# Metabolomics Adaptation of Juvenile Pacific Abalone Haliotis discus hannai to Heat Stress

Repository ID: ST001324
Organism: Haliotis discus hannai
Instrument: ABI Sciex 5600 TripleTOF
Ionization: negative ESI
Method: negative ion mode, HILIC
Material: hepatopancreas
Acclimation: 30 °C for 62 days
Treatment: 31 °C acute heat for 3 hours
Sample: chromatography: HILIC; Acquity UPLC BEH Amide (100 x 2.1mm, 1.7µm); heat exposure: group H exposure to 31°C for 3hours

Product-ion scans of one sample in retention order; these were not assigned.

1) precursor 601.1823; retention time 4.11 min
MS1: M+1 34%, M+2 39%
{587.167, 5%}; {565.182, 5%}; {318.053, 23%}; {282.081, 100%}; {150.048, 5%}

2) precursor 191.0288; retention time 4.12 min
{145.050, 43%}; {131.096, 100%}; {130.087, 43%}; {118.028, 43%}; {107.028, 43%}; {89.026, 43%}; {84.995, 43%}; {84.019, 43%}; {81.047, 43%}; {75.029, 43%}; {72.996, 43%}; {71.014, 50%}; {59.013, 43%}; {41.007, 50%}

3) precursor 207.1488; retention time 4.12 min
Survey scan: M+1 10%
{173.024, 29%}; {161.021, 29%}; {147.999, 29%}; {147.006, 29%}; {144.952, 29%}; {144.051, 33%}; {143.053, 29%}; {133.076, 29%}; {131.089, 29%}; {119.083, 29%}; {118.096, 29%}; {103.955, 29%}; {99.015, 33%}; {87.040, 29%}; {80.967, 29%}; {79.962, 33%}; {59.015, 100%}

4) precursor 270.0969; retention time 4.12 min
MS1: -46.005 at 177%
{226.949, 43%}; {209.069, 43%}; {207.145, 50%}; {188.054, 43%}; {180.036, 43%}; {162.039, 50%}; {151.997, 43%}; {150.034, 43%}; {140.050, 43%}; {138.023, 50%}; {137.054, 43%}; {134.034, 43%}; {133.013, 50%}; {130.086, 43%}; {124.005, 100%}; {119.037, 43%}; {112.052, 43%}; {111.048, 43%}; {95.024, 43%}; {92.023, 43%}; {91.051, 43%}; {87.009, 43%}; {84.012, 43%}; {82.067, 43%}; {68.053, 43%}; {65.015, 43%}; {61.988, 100%}; {42.003, 50%}

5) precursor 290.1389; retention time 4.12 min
{226.038, 100%}; {210.007, 29%}; {184.130, 29%}; {183.884, 29%}; {170.077, 29%}; {161.987, 29%}; {150.029, 29%}; {147.020, 29%}; {138.046, 29%}; {132.094, 29%}; {130.087, 67%}; {128.072, 67%}; {126.054, 100%}; {122.066, 29%}; {113.073, 29%}; {109.008, 29%}; {100.045, 29%}; {89.011, 29%}; {87.059, 29%}; {85.032, 29%}; {84.053, 29%}; {71.009, 29%}; {63.995, 29%}; {62.987, 29%}; {61.985, 100%}; {59.017, 67%}; {58.029, 29%}; {56.982, 29%}

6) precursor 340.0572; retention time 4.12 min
{282.076, 28%}; {198.005, 12%}; {195.099, 12%}; {184.016, 12%}; {183.013, 12%}; {181.999, 12%}; {181.115, 12%}; {181.011, 12%}; {161.115, 12%}; {152.987, 12%}; {150.041, 100%}; {148.010, 12%}; {146.002, 12%}; {138.048, 12%}; {134.049, 12%}; {133.018, 12%}; {126.054, 12%}; {121.909, 12%}; {119.037, 12%}; {116.929, 12%}; {116.063, 12%}; {108.019, 28%}; {100.993, 12%}; {94.979, 12%}; {83.051, 12%}; {82.029, 12%}; {72.004, 12%}; {61.991, 28%}

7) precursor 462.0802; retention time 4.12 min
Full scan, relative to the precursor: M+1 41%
{380.051, 50%}; {314.019, 21%}; {312.012, 21%}; {311.901, 21%}; {304.080, 21%}; {298.021, 50%}; {290.134, 21%}; {286.041, 21%}; {282.085, 100%}; {281.234, 21%}; {270.012, 21%}; {260.031, 21%}; {259.148, 21%}; {248.014, 21%}; {241.072, 21%}; {222.031, 21%}; {214.048, 21%}; {198.037, 21%}; {181.018, 21%}; {179.031, 21%}; {150.036, 25%}; {149.039, 21%}; {140.991, 21%}; {138.979, 21%}; {138.053, 21%}; {112.058, 21%}; {99.047, 21%}; {61.991, 50%}

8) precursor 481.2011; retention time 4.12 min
{462.168, 50%}; {380.059, 50%}; {308.115, 50%}; {300.111, 50%}; {288.146, 43%}; {286.350, 43%}; {283.066, 43%}; {282.071, 100%}; {220.052, 43%}; {198.025, 50%}; {188.103, 43%}; {187.102, 100%}; {181.069, 43%}; {158.992, 43%}; {157.005, 43%}; {154.063, 43%}; {152.992, 43%}; {150.039, 50%}; {141.009, 43%}; {127.006, 43%}; {126.024, 50%}; {122.976, 50%}; {118.994, 43%}; {116.036, 43%}; {111.078, 43%}; {103.040, 43%}; {86.001, 50%}; {59.017, 43%}

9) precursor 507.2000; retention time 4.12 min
{477.154, 100%}; {459.161, 33%}; {447.165, 67%}; {425.166, 33%}; {365.049, 33%}; {294.036, 29%}; {263.102, 29%}; {259.053, 29%}; {246.072, 33%}; {244.035, 29%}; {237.115, 29%}; {215.080, 29%}; {202.068, 29%}; {194.086, 29%}; {188.045, 29%}; {157.040, 29%}; {144.994, 29%}; {141.003, 29%}; {135.961, 29%}; {128.034, 33%}; {127.003, 29%}; {124.010, 29%}; {122.975, 33%}; {122.020, 29%}; {115.048, 29%}; {112.988, 33%}; {87.014, 29%}; {59.014, 29%}

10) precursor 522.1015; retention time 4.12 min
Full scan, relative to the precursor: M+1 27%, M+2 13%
{462.032, 7%}; {440.079, 21%}; {421.171, 7%}; {380.057, 100%}; {364.078, 7%}; {330.023, 7%}; {301.120, 7%}; {293.138, 7%}; {282.088, 21%}; {255.095, 6%}; {248.011, 7%}; {246.046, 6%}; {242.089, 6%}; {240.060, 6%}; {223.094, 6%}; {221.081, 6%}; {217.112, 7%}; {217.003, 14%}; {211.983, 6%}; {202.986, 6%}; {202.086, 6%}; {178.094, 6%}; {167.019, 6%}; {126.905, 14%}; {125.990, 7%}; {124.005, 6%}; {122.973, 7%}; {61.989, 6%}

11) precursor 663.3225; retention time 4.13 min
{603.267, 34%}; {603.119, 100%}; {581.081, 17%}; {509.271, 17%}; {461.066, 15%}; {447.938, 15%}; {447.162, 15%}; {444.195, 15%}; {380.046, 51%}; {365.001, 15%}; {364.167, 15%}; {350.973, 15%}; {329.960, 15%}; {319.142, 15%}; {311.169, 15%}; {285.112, 15%}; {282.078, 15%}; {248.003, 15%}; {233.077, 15%}; {192.954, 15%}; {173.013, 15%}; {172.018, 15%}; {171.011, 17%}; {136.051, 15%}; {126.906, 15%}; {124.010, 15%}; {84.015, 15%}; {59.015, 15%}

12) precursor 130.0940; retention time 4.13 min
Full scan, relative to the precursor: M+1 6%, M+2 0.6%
{113.062, 29%}; {84.083, 29%}; {82.068, 29%}; {66.036, 100%}; {58.996, 29%}; {45.001, 33%}

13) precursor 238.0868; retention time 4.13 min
{191.994, 29%}; {180.055, 29%}; {177.970, 29%}; {176.020, 29%}; {160.066, 29%}; {159.959, 33%}; {154.069, 29%}; {151.054, 29%}; {148.016, 29%}; {146.077, 67%}; {136.016, 29%}; {133.025, 29%}; {124.002, 29%}; {109.023, 29%}; {108.092, 29%}; {99.044, 33%}; {98.064, 29%}; {96.960, 29%}; {79.956, 29%}; {78.918, 29%}; {71.052, 100%}; {63.961, 29%}; {61.989, 29%}; {44.017, 33%}

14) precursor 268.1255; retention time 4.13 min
{177.977, 43%}; {159.959, 43%}; {151.970, 43%}; {137.025, 43%}; {136.023, 100%}; {135.028, 43%}; {130.089, 43%}; {122.971, 43%}; {116.063, 50%}; {101.040, 43%}; {92.027, 43%}; {66.008, 43%}; {59.016, 43%}; {42.002, 43%}

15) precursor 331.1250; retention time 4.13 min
{295.136, 33%}; {293.136, 100%}; {271.087, 67%}; {263.124, 67%}; {251.115, 33%}; {245.114, 33%}; {217.046, 33%}; {202.044, 33%}; {172.054, 33%}; {170.996, 33%}; {146.041, 33%}; {143.084, 67%}; {132.071, 29%}; {129.065, 29%}; {127.031, 67%}; {113.062, 29%}; {112.014, 29%}; {107.019, 29%}; {105.022, 29%}; {102.950, 29%}; {100.038, 33%}; {94.987, 29%}; {89.026, 67%}; {78.964, 29%}; {75.007, 29%}; {74.027, 29%}; {61.988, 67%}; {59.012, 33%}

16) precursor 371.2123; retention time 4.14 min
{371.213, 50%}; {327.216, 50%}; {289.064, 50%}; {282.031, 50%}; {223.026, 50%}; {211.206, 43%}; {198.052, 43%}; {188.066, 43%}; {184.065, 43%}; {183.106, 43%}; {176.044, 43%}; {170.115, 43%}; {166.098, 43%}; {165.105, 43%}; {163.011, 43%}; {145.058, 50%}; {134.045, 43%}; {130.087, 43%}; {127.036, 50%}; {126.092, 43%}; {122.973, 43%}; {119.034, 50%}; {103.037, 43%}; {91.039, 50%}; {88.053, 43%}; {82.027, 43%}; {61.989, 43%}; {59.019, 100%}

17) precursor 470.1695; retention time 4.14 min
{408.210, 5%}; {378.021, 5%}; {370.058, 5%}; {316.954, 5%}; {306.080, 5%}; {296.192, 5%}; {295.887, 5%}; {288.117, 5%}; {282.073, 5%}; {280.087, 5%}; {276.956, 5%}; {272.060, 5%}; {265.054, 16%}; {249.108, 5%}; {203.014, 100%}; {201.072, 5%}; {183.081, 11%}; {154.068, 5%}; {151.025, 5%}; {146.089, 5%}; {144.068, 5%}; {133.102, 5%}; {130.087, 5%}; {123.060, 5%}; {114.019, 5%}; {95.981, 11%}; {80.964, 5%}; {61.989, 11%}

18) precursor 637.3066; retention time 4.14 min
{449.539, 43%}; {446.074, 43%}; {420.139, 43%}; {409.227, 100%}; {391.088, 43%}; {355.959, 43%}; {355.100, 43%}; {329.138, 43%}; {311.102, 43%}; {272.094, 43%}; {265.045, 50%}; {238.102, 43%}; {234.062, 43%}; {227.036, 43%}; {224.033, 43%}; {205.063, 43%}; {203.988, 43%}; {203.014, 100%}; {202.066, 43%}; {201.044, 43%}; {185.020, 43%}; {171.013, 50%}; {155.079, 43%}; {154.061, 43%}; {152.995, 43%}; {139.997, 43%}; {122.973, 43%}; {92.923, 43%}

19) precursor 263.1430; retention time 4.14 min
{222.959, 50%}; {191.059, 50%}; {184.983, 43%}; {175.152, 43%}; {174.983, 43%}; {164.068, 43%}; {159.079, 43%}; {157.016, 43%}; {149.040, 43%}; {145.072, 50%}; {142.068, 43%}; {119.048, 43%}; {112.041, 43%}; {111.054, 43%}; {109.032, 43%}; {107.087, 43%}; {100.986, 43%}; {93.070, 43%}; {89.019, 43%}; {87.007, 43%}; {86.023, 43%}; {75.044, 50%}; {74.027, 43%}; {72.009, 43%}; {68.995, 43%}; {61.993, 50%}; {59.018, 100%}; {41.008, 43%}

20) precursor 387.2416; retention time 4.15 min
{357.206, 20%}; {325.193, 20%}; {324.185, 20%}; {283.252, 20%}; {255.242, 17%}; {247.100, 17%}; {242.174, 17%}; {186.980, 17%}; {185.075, 17%}; {181.008, 17%}; {169.090, 17%}; {166.011, 20%}; {155.025, 17%}; {152.067, 17%}; {149.006, 17%}; {138.025, 17%}; {135.076, 17%}; {130.084, 17%}; {124.044, 17%}; {122.976, 17%}; {95.029, 17%}; {91.020, 17%}; {89.031, 17%}; {88.039, 17%}; {83.993, 17%}; {74.024, 17%}; {61.986, 80%}; {59.015, 100%}

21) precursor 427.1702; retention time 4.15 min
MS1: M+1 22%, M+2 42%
{391.074, 25%}; {383.057, 25%}; {301.090, 21%}; {292.056, 21%}; {291.060, 21%}; {287.128, 21%}; {285.071, 25%}; {246.981, 25%}; {206.008, 75%}; {204.086, 50%}; {186.073, 25%}; {172.003, 21%}; {163.006, 25%}; {162.017, 50%}; {159.058, 21%}; {155.032, 21%}; {144.022, 21%}; {142.049, 25%}; {135.023, 25%}; {122.976, 21%}; {112.001, 21%}; {109.068, 21%}; {100.041, 100%}; {83.014, 25%}; {80.967, 21%}; {79.961, 21%}; {61.988, 50%}; {59.017, 25%}

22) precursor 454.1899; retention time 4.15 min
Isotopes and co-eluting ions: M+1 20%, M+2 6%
{290.131, 11%}; {248.113, 6%}; {246.103, 6%}; {188.099, 6%}; {144.066, 6%}; {126.054, 6%}; {100.038, 6%}; {61.989, 100%}

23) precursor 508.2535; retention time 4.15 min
{454.286, 20%}; {442.269, 20%}; {436.257, 20%}; {428.220, 100%}; {410.226, 20%}; {366.051, 20%}; {308.105, 17%}; {302.042, 17%}; {293.136, 17%}; {290.141, 20%}; {289.064, 17%}; {282.083, 40%}; {272.108, 20%}; {183.083, 17%}; {174.977, 17%}; {162.056, 17%}; {158.088, 17%}; {157.072, 17%}; {154.083, 17%}; {152.004, 17%}; {144.059, 17%}; {138.018, 100%}; {137.074, 17%}; {112.953, 17%}; {98.950, 17%}; {73.982, 17%}; {61.988, 20%}; {41.999, 17%}

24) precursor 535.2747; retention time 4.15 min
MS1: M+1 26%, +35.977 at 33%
{535.272, 20%}; {428.220, 100%}; {357.976, 20%}; {345.239, 17%}; {342.092, 20%}; {337.042, 17%}; {331.150, 17%}; {287.130, 17%}; {282.068, 17%}; {273.090, 17%}; {272.141, 17%}; {233.027, 17%}; {225.060, 17%}; {219.084, 17%}; {217.125, 40%}; {196.040, 17%}; {183.011, 17%}; {179.049, 17%}; {172.988, 17%}; {160.013, 17%}; {154.064, 17%}; {146.043, 17%}; {140.021, 20%}; {138.027, 40%}; {124.005, 17%}; {98.957, 17%}; {79.957, 20%}; {61.988, 80%}

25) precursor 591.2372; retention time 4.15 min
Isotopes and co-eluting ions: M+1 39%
{591.240, 21%}; {547.235, 11%}; {535.142, 11%}; {531.216, 11%}; {509.099, 11%}; {426.985, 11%}; {412.109, 9%}; {410.986, 9%}; {282.083, 11%}; {217.005, 9%}; {201.026, 9%}; {199.027, 11%}; {198.019, 9%}; {196.025, 100%}; {192.950, 11%}; {190.083, 9%}; {187.109, 11%}; {183.102, 9%}; {168.043, 9%}; {166.020, 11%}; {145.058, 9%}; {140.016, 9%}; {139.016, 11%}; {138.025, 43%}; {122.981, 11%}; {119.987, 9%}; {79.960, 9%}; {59.892, 9%}

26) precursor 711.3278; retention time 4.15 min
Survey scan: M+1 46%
{661.273, 100%}; {651.122, 50%}; {637.325, 50%}; {581.111, 43%}; {561.965, 43%}; {552.042, 43%}; {544.995, 43%}; {528.208, 43%}; {522.076, 43%}; {483.257, 50%}; {324.998, 43%}; {307.033, 43%}; {301.115, 43%}; {290.950, 43%}; {283.091, 43%}; {282.076, 50%}; {277.024, 43%}; {275.193, 43%}; {259.015, 50%}; {257.935, 50%}; {237.054, 43%}; {236.928, 43%}; {213.912, 43%}; {196.027, 43%}; {186.094, 43%}; {171.013, 100%}; {134.049, 43%}; {78.958, 43%}

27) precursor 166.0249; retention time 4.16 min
{136.052, 43%}; {130.086, 43%}; {124.013, 43%}; {109.013, 43%}; {108.022, 43%}; {98.035, 43%}; {95.057, 43%}; {93.028, 43%}; {80.968, 43%}; {79.956, 100%}; {78.046, 43%}; {66.012, 43%}; {42.000, 50%}

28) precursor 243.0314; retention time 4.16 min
{227.040, 43%}; {199.144, 43%}; {183.062, 50%}; {181.126, 43%}; {158.046, 43%}; {154.931, 43%}; {130.081, 100%}; {126.031, 43%}; {118.069, 43%}; {116.955, 50%}; {112.982, 43%}; {111.001, 50%}; {110.020, 43%}; {107.051, 43%}; {101.027, 100%}; {98.021, 50%}; {93.013, 43%}; {91.055, 43%}; {83.984, 50%}; {83.051, 43%}; {79.958, 43%}; {61.992, 50%}; {59.011, 43%}; {52.017, 43%}

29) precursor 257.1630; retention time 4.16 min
{213.122, 50%}; {211.139, 50%}; {197.130, 50%}; {185.165, 100%}; {174.992, 50%}; {158.960, 100%}; {132.972, 50%}; {132.045, 50%}; {130.999, 50%}; {114.971, 50%}; {112.041, 50%}; {111.023, 50%}; {109.027, 50%}; {100.035, 50%}; {96.958, 100%}; {86.061, 50%}; {85.028, 50%}; {83.050, 100%}; {82.029, 43%}; {79.958, 43%}; {71.054, 43%}; {69.034, 50%}; {61.990, 43%}; {59.018, 100%}; {58.010, 50%}; {44.013, 43%}; {43.005, 43%}; {42.003, 50%}

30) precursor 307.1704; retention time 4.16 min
{271.175, 50%}; {164.070, 43%}; {162.055, 43%}; {156.949, 43%}; {153.066, 50%}; {148.003, 43%}; {147.042, 43%}; {143.017, 50%}; {141.014, 43%}; {138.027, 43%}; {135.032, 43%}; {129.062, 43%}; {128.033, 43%}; {126.901, 43%}; {122.979, 43%}; {122.033, 43%}; {115.053, 43%}; {111.025, 43%}; {103.981, 43%}; {93.052, 43%}; {86.000, 50%}; {80.916, 43%}; {71.013, 50%}; {67.015, 43%}; {61.988, 50%}; {59.011, 100%}; {42.006, 43%}; {40.007, 43%}
